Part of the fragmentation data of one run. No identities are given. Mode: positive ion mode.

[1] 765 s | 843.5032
(349.2481 17%)
(365.1803 20%)
(367.1872 100%)
(368.3537 19%)
(379.2818 41%)
(423.1902 25%)
(439.1597 34%)
(441.2195 50%)
(443.2806 14%)
(457.1911 23%)
(499.2490 23%)
(515.4086 31%)
(696.2929 17%)
(704.2300 15%)
(771.4823 18%)
(779.4374 25%)
(781.4738 15%)
(783.4209 22%)
(793.4496 15%)
(794.7629 15%)
(795.4130 50%)
(796.1723 32%)
(796.5812 24%)
(797.1052 21%)
(799.4470 21%)
(823.4479 48%)
(824.4874 27%)
(825.5209 78%)

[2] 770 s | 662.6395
(218.1288 19%)
(335.2274 11%)
(336.1633 92%)
(337.1643 12%)
(348.1877 20%)
(349.1402 8%)
(354.1597 9%)
(434.2675 28%)
(435.2466 9%)
(449.2300 37%)
(450.1841 6%)
(462.2362 48%)
(463.2662 12%)
(530.2532 10%)
(548.2720 51%)
(549.2549 100%)
(550.2375 24%)
(551.2700 16%)
(553.3683 6%)
(563.2040 6%)
(564.2600 6%)
(576.2401 52%)
(577.2217 15%)
(607.3459 10%)
(634.3873 9%)
(643.2967 10%)
(644.1808 9%)
(645.4371 6%)

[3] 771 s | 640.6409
(196.0986 68%)
(197.1065 7%)
(214.1353 49%)
(414.1796 20%)
(415.2665 12%)
(427.2430 17%)
(442.1740 38%)
(443.2411 23%)
(445.1362 7%)
(527.2227 25%)
(528.2795 9%)
(540.4924 8%)
(541.2482 100%)
(542.2742 14%)
(555.2087 14%)
(567.4478 7%)
(594.2430 7%)
(595.3195 9%)
(596.4482 8%)
(599.3010 7%)
(612.3572 22%)
(613.3224 14%)
(620.3536 9%)
(621.2876 37%)
(622.2146 32%)
(623.2310 14%)
(623.4272 7%)
(624.3335 9%)

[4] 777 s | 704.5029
(210.1550 3%)
(232.1313 16%)
(246.1357 3%)
(250.1129 5%)
(336.1186 4%)
(350.1820 93%)
(351.2033 13%)
(352.1494 2%)
(364.1757 39%)
(365.1996 10%)
(368.1789 13%)
(369.1882 3%)
(382.0461 2%)
(463.3059 4%)
(477.2983 32%)
(478.3197 4%)
(491.2140 2%)
(495.2601 2%)
(555.3730 6%)
(577.3159 100%)
(578.2754 20%)
(591.3009 31%)
(592.2651 7%)
(615.3378 6%)
(660.4026 2%)
(684.3795 3%)
(685.3810 7%)
(686.4047 2%)

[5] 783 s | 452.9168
(172.1669 6%)
(173.1985 2%)
(184.2379 5%)
(239.2066 1%)
(279.0591 1%)
(283.1273 2%)
(295.0638 1%)
(298.3334 1%)
(309.1427 5%)
(310.3479 13%)
(312.3667 100%)
(313.3228 19%)
(325.0976 4%)
(410.2459 1%)
(411.2195 9%)
(413.1696 2%)
(429.3031 1%)
(431.5148 1%)
(431.8548 1%)
(432.1021 2%)
(432.3741 3%)
(432.9878 3%)
(433.6693 2%)
(434.9554 1%)
(435.2976 1%)
(436.2102 2%)
(450.0364 1%)
(451.2717 2%)

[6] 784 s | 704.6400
(210.1285 2%)
(232.0760 17%)
(233.0591 3%)
(250.0820 4%)
(336.1275 3%)
(350.1661 100%)
(351.1416 16%)
(352.1005 2%)
(364.1892 7%)
(365.1986 2%)
(368.1534 9%)
(369.1768 3%)
(477.2752 25%)
(478.3029 5%)
(493.2220 2%)
(495.2687 2%)
(496.0547 1%)
(549.2212 2%)
(577.2565 96%)
(578.2557 23%)
(579.2842 5%)
(590.2488 3%)
(591.2720 6%)
(592.4246 2%)
(616.4099 2%)
(660.4278 2%)
(685.3279 1%)
(686.3656 2%)

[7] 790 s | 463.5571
(209.0051 2%)
(263.2387 4%)
(267.1367 3%)
(277.1611 2%)
(283.1482 6%)
(289.3047 2%)
(313.2093 6%)
(323.1150 4%)
(337.1078 4%)
(345.2470 3%)
(346.1826 3%)
(354.0624 3%)
(355.1850 100%)
(356.2007 15%)
(357.1891 3%)
(373.3024 6%)
(399.2593 76%)
(400.2829 16%)
(403.9288 4%)
(408.9284 3%)
(416.7803 3%)
(417.2338 59%)
(418.2995 19%)
(419.2681 5%)
(424.0532 3%)
(444.2914 7%)
(445.2243 18%)
(446.3383 9%)

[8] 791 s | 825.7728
(347.1664 100%)
(348.1964 24%)
(349.1213 26%)
(350.1806 5%)
(359.2099 13%)
(361.1392 8%)
(421.1940 12%)
(423.2702 4%)
(425.2527 16%)
(441.0763 4%)
(441.3331 7%)
(443.2155 36%)
(444.2041 11%)
(499.2404 83%)
(500.2292 24%)
(775.4512 64%)
(776.4600 29%)
(777.4946 33%)
(778.4227 13%)
(779.0415 5%)
(779.4545 5%)
(790.4302 3%)
(805.2155 4%)
(805.6679 5%)
(806.3173 3%)
(808.6293 4%)
(819.3738 4%)
(820.3519 7%)

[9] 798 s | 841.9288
(365.1917 36%)
(439.2097 32%)
(440.2436 10%)
(495.2279 18%)
(498.2633 14%)
(499.3117 21%)
(527.2717 11%)
(541.2826 30%)
(554.2052 13%)
(555.2744 10%)
(567.2990 23%)
(713.3999 100%)
(714.3892 70%)
(715.4162 22%)
(731.4201 24%)
(732.3554 13%)
(771.4737 10%)
(777.4730 16%)
(779.4197 12%)
(781.4729 15%)
(793.4355 29%)
(794.4685 16%)
(797.4509 18%)
(798.4109 17%)
(809.3781 11%)
(821.4163 10%)
(823.4476 42%)
(824.4357 27%)

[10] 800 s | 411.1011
(175.1443 3%)
(191.0225 5%)
(211.0862 6%)
(215.1268 5%)
(217.1591 5%)
(225.1588 3%)
(227.1088 4%)
(231.1010 7%)
(251.1999 8%)
(257.1818 3%)
(267.1080 15%)
(269.1617 8%)
(271.2240 3%)
(281.1148 4%)
(283.1543 6%)
(285.1184 7%)
(297.1650 4%)
(321.2118 5%)
(323.2827 3%)
(327.2314 6%)
(337.2198 3%)
(340.2234 4%)
(364.2185 3%)
(365.2311 5%)
(391.2724 22%)
(392.1745 5%)
(393.2973 100%)
(394.2941 10%)

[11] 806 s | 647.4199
(235.1105 10%)
(237.1940 5%)
(291.0809 14%)
(329.1516 17%)
(330.2202 5%)
(337.1403 7%)
(347.1212 16%)
(367.1628 5%)
(385.2167 30%)
(386.2194 9%)
(441.2787 100%)
(442.3213 18%)
(443.3876 5%)
(527.3724 16%)
(535.2477 8%)
(591.3303 44%)
(592.3652 19%)
(593.2935 5%)
(599.5056 18%)
(600.4561 7%)
(603.2966 6%)
(609.4521 5%)
(611.3375 9%)
(627.3963 21%)
(628.4426 10%)
(629.4062 13%)
(630.4770 7%)
(645.3030 21%)

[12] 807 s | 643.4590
(215.1083 19%)
(289.1497 22%)
(331.0949 26%)
(359.2862 24%)
(409.2802 24%)
(441.2064 22%)
(448.2491 21%)
(479.3746 56%)
(515.2345 22%)
(528.2579 29%)
(555.2950 37%)
(561.3229 28%)
(580.2423 26%)
(581.3314 31%)
(585.2980 21%)
(596.5707 23%)
(599.1586 29%)
(606.2513 20%)
(607.2194 19%)
(608.3755 21%)
(611.6345 24%)
(613.3143 24%)
(623.3672 41%)
(624.2819 99%)
(625.3143 100%)
(626.4590 59%)
(627.3320 21%)
(641.4467 21%)

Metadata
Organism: Fungi
MS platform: amaZon X
Preparation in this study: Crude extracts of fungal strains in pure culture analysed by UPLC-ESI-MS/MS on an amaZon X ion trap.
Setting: root endosphere isolate
Method: UPLC-ESI-MS/MS, amaZon X
Material: crude extract of pure fungal culture
Dataset: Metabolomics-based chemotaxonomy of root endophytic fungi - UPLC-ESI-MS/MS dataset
